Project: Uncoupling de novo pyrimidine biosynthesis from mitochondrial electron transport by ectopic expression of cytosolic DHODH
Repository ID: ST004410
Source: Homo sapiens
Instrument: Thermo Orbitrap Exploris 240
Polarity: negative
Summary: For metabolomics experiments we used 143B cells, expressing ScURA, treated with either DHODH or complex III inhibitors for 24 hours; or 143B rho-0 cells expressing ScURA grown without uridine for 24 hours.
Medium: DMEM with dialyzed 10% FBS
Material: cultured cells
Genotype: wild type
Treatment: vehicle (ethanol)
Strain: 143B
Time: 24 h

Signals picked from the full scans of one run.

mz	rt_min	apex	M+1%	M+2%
60.999	1.84	5.3e5	-	-
170.997	1.84	2.0e5	-	-
312.011	1.85	2.6e5	-	-
91.022	1.87	9.1e5	-	-
72.993	1.87	1.1e5	-	-
377.982	1.88	1.6e5	-	-
290.029	1.91	2.7e5	-	-
143.108	1.91	2.3e5	-	-
167.058	1.91	1.6e5	-	-
206.047	1.95	3.6e5	-	-
140.978	1.95	1.4e5	-	-
375.031	1.96	1.6e5	-	-
99.045	1.96	1.2e5	-	-
60.986	1.98	6.7e5	-	-
85.030	1.98	2.3e5	-	-
430.993	1.98	1.9e5	-	-
61.003	1.99	2.0e5	-	-
188.939	1.99	1.7e5	-	-
60.991	2.01	8.1e5	-	-
228.932	2.01	3.1e5	-	-
102.056	2.01	2.0e5	-	-
199.000	2.04	2.8e5	-	-
113.024	2.04	1.4e5	-	-
155.071	2.04	1.3e5	-	-
61.000	2.06	5.5e5	-	-
75.010	2.06	5.4e5	-	-
162.960	2.06	2.2e5	-	-
285.271	2.10	1.8e5	-	-
131.071	2.12	2.0e5	-	-
270.215	2.13	1.3e5	-	-
60.009	2.15	2.5e5	-	-
281.161	2.15	1.3e5	-	-
98.949	2.17	8.8e5	-	-
100.946	2.17	2.6e5	-	-
213.186	2.17	1.2e5	-	-
61.000	2.18	5.5e5	-	-
115.004	2.18	2.7e5	-	-
75.011	2.18	2.4e5	-	-
77.013	2.20	6.5e5	-	-
128.997	2.21	3.7e5	-	-
199.134	2.21	1.9e5	-	-
108.996	2.21	1.7e5	-	-
199.170	2.26	6.2e5	-	-
102.064	2.28	1.5e5	-	-
271.228	2.28	1.3e5	-	-
112.986	2.29	1.4e6	-	-
235.121	2.31	4.0e5	-	-
257.240	2.32	4.0e5	-	-
239.140	2.32	4.0e5	-	-
339.199	2.32	2.3e5	-	-
115.040	2.34	1.0e6	-	-
60.986	2.34	5.6e5	-	-
115.076	2.34	2.3e5	-	-
293.176	2.35	3.9e5	-	-
138.020	2.35	2.8e5	-	-
375.030	2.37	6.0e5	-	-
205.160	2.37	3.3e5	-	-
325.185	2.37	2.5e5	-	-
352.041	2.39	6.4e5	-	-
426.286	2.39	6.3e5	-	-
173.082	2.39	1.4e5	-	-
176.039	2.40	1.5e6	-	-
129.056	2.40	1.4e6	-	-
117.056	2.40	6.2e5	-	-
87.045	2.40	6.2e5	-	-
143.071	2.40	2.9e5	-	-
171.066	2.40	2.4e5	-	-
199.134	2.40	2.0e5	-	-
226.552	2.42	1.7e6	25	-
187.109	2.42	5.4e5	-	-
85.030	2.42	4.4e5	-	-
252.088	2.42	3.7e5	-	-
202.109	2.42	3.2e5	-	-
376.133	2.43	7.3e5	-	-
151.007	2.43	4.5e5	-	-
258.146	2.45	2.4e5	-	-
217.119	2.46	4.9e5	-	-
129.092	2.46	1.4e5	-	-
185.155	2.46	1.2e5	-	-
166.051	2.50	3.3e5	-	-
137.036	2.50	1.2e5	-	-
122.025	2.51	3.8e5	-	-
167.058	2.51	1.9e5	-	-
162.960	2.51	1.3e5	-	-
290.029	2.54	1.5e5	-	-
172.098	2.56	4.8e5	-	-
131.071	2.56	2.1e5	-	-
192.034	2.57	3.1e5	-	-
430.993	2.57	1.9e5	-	-
185.082	2.57	1.6e5	-	-
122.968	2.57	1.6e5	-	-
60.986	2.59	5.8e5	-	-
427.289	2.59	1.6e5	-	-
271.228	2.62	1.7e5	-	-
238.128	2.65	1.2e5	-	-
71.014	2.68	1.9e5	-	-
169.098	2.68	1.8e5	-	-
285.271	2.68	1.7e5	-	-
255.089	2.71	2.0e5	-	-
61.000	2.73	6.8e5	-	-
339.199	2.73	2.0e5	-	-
87.009	2.74	2.0e6	-	-
60.991	2.74	9.2e5	-	-
60.986	2.74	5.4e5	-	-
113.024	2.76	2.1e5	-	-
88.040	2.78	4.3e5	-	-
220.108	2.78	2.8e5	-	-
311.169	2.78	2.1e5	-	-
105.056	2.78	1.2e5	-	-
240.085	2.79	1.0e6	15	-
262.067	2.79	4.6e5	-	-
269.249	2.79	2.6e5	-	-
100.986	2.81	2.3e5	-	-
481.178	2.81	2.0e5	-	-
303.110	2.82	2.9e5	-	-
116.929	2.82	2.8e5	-	-
271.228	2.82	1.7e5	-	-
429.191	2.84	4.4e5	-	-
178.903	2.84	1.4e5	-	-
219.107	2.85	2.0e6	-	-
281.099	2.85	7.1e5	-	-
459.196	2.85	6.4e5	-	-
522.220	2.85	1.8e5	-	-
131.071	2.85	1.8e5	-	-
185.155	2.85	1.8e5	-	-
439.219	2.85	1.4e5	-	-
259.120	2.87	9.8e5	-	-
199.134	2.87	2.4e5	-	-
101.061	2.88	1.4e6	-	-
102.056	2.90	1.5e5	-	-
134.047	2.93	5.3e5	-	-
60.986	2.98	5.6e5	-	-
255.224	2.98	1.6e5	-	-
130.051	2.98	1.6e5	-	-
485.200	3.01	3.4e5	-	-
235.121	3.02	1.8e5	-	-
61.988	3.04	1.8e6	-	-
288.072	3.04	2.0e5	-	-
61.000	3.06	5.5e5	-	-
60.987	3.07	5.3e5	-	-
308.116	3.09	3.9e5	-	-
229.130	3.10	2.4e5	-	-
373.083	3.12	2.6e5	-	-
271.228	3.12	1.7e5	-	-
228.127	3.13	6.7e5	-	-
190.072	3.13	3.1e5	-	-
213.186	3.13	2.1e5	-	-
307.112	3.15	2.1e6	-	-
178.903	3.15	2.1e5	-	-
228.932	3.15	1.1e5	-	-
203.104	3.17	1.5e5	-	-
281.161	3.18	1.8e5	-	-
131.071	3.18	1.5e5	-	-
60.987	3.20	7.2e5	-	-
112.986	3.21	1.4e6	-	-
82.954	3.21	2.6e5	-	-
143.108	3.23	2.4e5	-	-
311.169	3.23	2.2e5	-	-
115.077	3.23	1.8e5	-	-
171.067	3.28	3.4e5	-	-
325.184	3.28	2.8e5	-	-
238.128	3.28	1.4e5	-	-
181.051	3.29	1.3e6	12	-
165.041	3.29	2.4e5	-	-
100.986	3.29	2.2e5	-	-
166.994	3.29	1.7e5	-	-
61.000	3.31	5.5e5	-	-
229.135	3.31	2.3e5	-	-
167.058	3.32	1.6e5	-	-
190.010	3.34	3.1e5	-	-
206.047	3.35	3.8e5	-	-
84.009	3.37	2.6e5	-	-
169.098	3.37	2.1e5	-	-
116.929	3.37	1.6e5	-	-
164.072	3.38	2.3e6	-	-
311.169	3.43	2.4e5	-	-
205.160	3.43	1.3e5	-	-
101.061	3.46	1.6e6	-	-
226.863	3.48	5.0e5	-	-
339.199	3.49	2.2e5	-	-
178.903	3.49	1.5e5	-	-
206.047	3.51	1.7e5	-	-
60.986	3.52	5.8e5	-	-
131.071	3.52	2.0e5	-	-
337.044	3.52	1.7e5	-	-
238.128	3.57	2.0e5	-	-
301.042	3.57	1.9e5	-	-
227.961	3.59	5.6e5	-	-
337.078	3.59	1.3e5	-	-
306.058	3.60	2.9e5	-	-
235.072	3.60	2.2e5	-	-
147.045	3.62	9.9e5	-	-
315.096	3.62	3.3e5	-	-
204.064	3.62	2.5e5	-	-
430.993	3.62	1.6e5	-	-
60.987	3.63	5.4e5	-	-
135.066	3.63	2.8e5	-	-
271.228	3.63	2.3e5	-	-
165.041	3.63	2.2e5	-	-
249.049	3.63	2.0e5	-	-
131.071	3.63	1.6e5	-	-
174.957	3.63	1.2e5	-	-
351.132	3.65	2.4e5	-	-
171.066	3.66	1.1e5	-	-
91.040	3.68	3.0e5	-	-
146.966	3.69	1.9e6	-	-
364.037	3.69	1.7e5	-	-
165.069	3.69	1.0e5	-	-
61.000	3.71	5.0e5	-	-
273.076	3.71	4.6e5	-	-
60.009	3.71	2.3e5	-	-
129.092	3.71	1.3e5	-	-
269.249	3.73	2.4e5	-	-
185.155	3.73	2.4e5	-	-
255.224	3.74	1.9e5	-	-
213.150	3.74	1.5e5	-	-
285.271	3.76	1.6e5	-	-
60.987	3.77	6.4e5	-	-
234.995	3.77	1.5e5	-	-
424.100	3.79	1.5e5	-	-
217.083	3.80	1.6e6	17	-
138.019	3.80	1.6e5	-	-
213.013	3.82	9.3e5	-	-
430.993	3.82	2.1e5	-	-
205.160	3.82	2.0e5	-	-
84.009	3.82	1.9e5	-	-
121.030	3.83	2.0e5	-	-
364.037	3.85	2.9e5	-	-
199.134	3.85	2.1e5	-	-
256.241	3.87	1.5e5	-	-
235.121	3.88	1.5e5	-	-
61.000	3.91	6.7e5	-	-
60.986	3.91	6.2e5	-	-
150.017	3.94	3.7e5	-	-
430.084	3.96	7.3e5	-	-
581.109	3.97	2.2e5	-	-
490.147	4.01	3.7e5	-	-
247.994	4.01	1.9e5	-	-
339.122	4.02	9.1e5	-	-
89.043	4.02	2.1e5	-	-
166.994	4.04	1.3e5	-	-
213.186	4.07	1.7e5	-	-
227.961	4.08	1.5e6	-	-
130.040	4.08	2.7e5	-	-
452.066	4.08	1.5e5	-	-
115.076	4.10	2.5e5	-	-
226.864	4.13	4.8e5	-	-
271.228	4.13	2.1e5	-	-
121.030	4.13	1.8e5	-	-
218.086	4.15	1.8e5	-	-
431.087	4.15	1.7e5	-	-
60.980	4.15	1.5e5	-	-
208.029	4.16	1.1e6	-	-
60.990	4.16	7.9e5	-	-
60.996	4.16	6.8e5	-	-
641.172	4.16	2.1e5	-	-
227.961	4.18	1.2e6	-	-
60.986	4.18	7.4e5	-	-
285.271	4.19	2.6e5	-	-
86.025	4.19	1.5e5	-	-
112.986	4.21	1.5e6	-	-
165.041	4.21	2.5e5	-	-
141.056	4.22	1.1e5	-	-
61.003	4.24	1.3e5	-	-
226.865	4.25	3.3e5	-	-
61.001	4.27	3.8e5	-	-
257.078	4.29	5.6e5	-	-
129.019	4.29	1.8e5	-	-
430.993	4.29	1.7e5	-	-
93.035	4.29	1.5e5	-	-
189.088	4.30	1.3e5	-	-
169.098	4.32	1.6e5	-	-
315.050	4.32	1.3e5	-	-
185.112	4.32	9.8e4	-	-
100.986	4.33	2.3e5	-	-
166.994	4.36	2.1e5	-	-
431.088	4.36	1.5e5	-	-
399.018	4.36	1.4e5	-	-
115.004	4.38	7.8e5	-	-
170.997	4.38	2.1e5	-	-
74.025	4.39	1.6e5	-	-
281.161	4.41	1.8e5	-	-
301.042	4.43	3.9e5	-	-
285.271	4.43	1.7e5	-	-
84.009	4.44	2.3e5	-	-
299.027	4.44	1.4e5	-	-
190.010	4.46	2.8e5	-	-
165.041	4.46	2.4e5	-	-
317.079	4.47	2.8e5	-	-
143.071	4.47	2.8e5	-	-
302.001	4.49	1.2e5	-	-
60.999	4.50	6.0e5	-	-
71.014	4.50	2.3e5	-	-
102.056	4.50	1.4e5	-	-
271.228	4.53	1.4e5	-	-
213.150	4.55	1.5e5	-	-
187.072	4.56	3.3e5	-	-
235.121	4.56	2.5e5	-	-
339.199	4.58	1.7e5	-	-
194.906	4.60	4.2e5	-	-
269.249	4.60	2.4e5	-	-
167.058	4.60	1.5e5	-	-
185.082	4.61	1.2e5	-	-
131.071	4.63	1.8e5	-	-
76.970	4.63	1.6e5	-	-
199.134	4.64	1.6e5	-	-
166.994	4.64	1.6e5	-	-
238.128	4.66	2.5e5	-	-
124.991	4.66	2.0e5	-	-
325.185	4.66	2.0e5	-	-
61.000	4.70	6.1e5	-	-
167.035	4.70	2.1e5	-	-
311.169	4.70	1.7e5	-	-
60.986	4.72	5.2e5	-	-
224.166	4.72	2.1e5	-	-
146.046	4.73	1.3e6	-	-
60.980	4.75	1.4e5	-	-
61.002	4.77	2.6e5	-	-
121.030	4.77	1.7e5	-	-
299.068	4.78	2.1e5	-	-
219.099	4.78	2.0e5	-	-
331.000	4.78	1.4e5	-	-
100.040	4.80	1.0e5	-	-
206.047	4.81	3.1e5	-	-
168.050	4.81	2.0e5	-	-
60.992	4.83	2.2e6	-	-
305.018	4.83	2.6e5	-	-
221.155	4.83	2.1e5	-	-
233.021	4.84	3.9e5	-	-
337.088	4.84	1.5e5	-	-
319.077	4.86	4.9e5	-	-
188.036	4.86	4.3e5	-	-
272.019	4.87	2.2e5	-	-
149.047	4.91	2.3e5	-	-
150.040	4.91	2.3e5	-	-
271.228	4.92	1.7e5	-	-
199.134	4.94	1.8e5	-	-
322.009	4.94	1.7e5	-	-
174.957	4.94	1.4e5	-	-
349.124	4.97	2.1e5	-	-
171.066	4.98	8.5e5	-	-
369.133	4.98	3.2e5	-	-
374.115	5.00	2.3e5	-	-
127.077	5.00	2.1e5	-	-
131.071	5.00	1.6e5	-	-
285.271	5.01	1.9e5	-	-
311.169	5.01	1.4e5	-	-
94.981	5.03	1.4e6	-	-
116.929	5.03	8.0e5	-	-
194.906	5.03	7.0e5	-	-
71.014	5.03	1.6e5	-	-
226.863	5.04	5.0e5	-	-
173.082	5.04	2.1e5	-	-
185.082	5.06	1.4e5	-	-
269.249	5.08	2.5e5	-	-
237.134	5.08	1.9e5	-	-
283.078	5.11	7.1e5	-	-
640.242	5.14	3.1e5	-	-
430.993	5.14	2.0e5	-	-
224.165	5.14	1.1e5	-	-
192.034	5.15	2.7e5	-	-
241.039	5.15	1.9e5	-	-
225.065	5.17	1.3e6	12	-
407.172	5.17	5.2e5	-	-
185.155	5.17	2.0e5	-	-
71.014	5.18	2.8e5	-	-
194.906	5.18	2.1e5	-	-
429.154	5.20	1.1e6	26	-
414.170	5.20	8.0e5	-	-
451.136	5.20	3.2e5	-	-
288.060	5.20	2.9e5	-	-
170.997	5.20	2.6e5	-	-
256.094	5.20	2.3e5	-	-
323.041	5.20	1.7e5	-	-
60.968	5.22	1.5e5	-	-
174.957	5.23	2.3e5	-	-
377.047	5.23	1.2e5	-	-
424.172	5.25	2.6e5	-	-
655.226	5.25	2.6e5	-	-
336.060	5.25	2.5e5	-	-
166.994	5.25	1.4e5	-	-
271.228	5.25	1.4e5	-	-
199.134	5.26	2.8e5	-	-
270.215	5.26	1.1e5	-	-
265.057	5.28	3.6e5	-	-
157.087	5.28	2.8e5	-	-
415.173	5.28	2.2e5	-	-
165.041	5.29	2.1e5	-	-
115.004	5.31	2.7e5	-	-
115.076	5.31	1.9e5	-	-
246.110	5.31	1.8e5	-	-
74.025	5.31	1.3e5	-	-
641.091	5.31	1.1e5	-	-
131.071	5.32	1.5e5	-	-
101.061	5.34	1.7e6	-	-
102.056	5.34	1.4e5	-	-
331.029	5.37	1.5e5	-	-
235.121	5.40	2.5e5	-	-
178.903	5.40	1.2e5	-	-
243.062	5.42	2.2e5	-	-
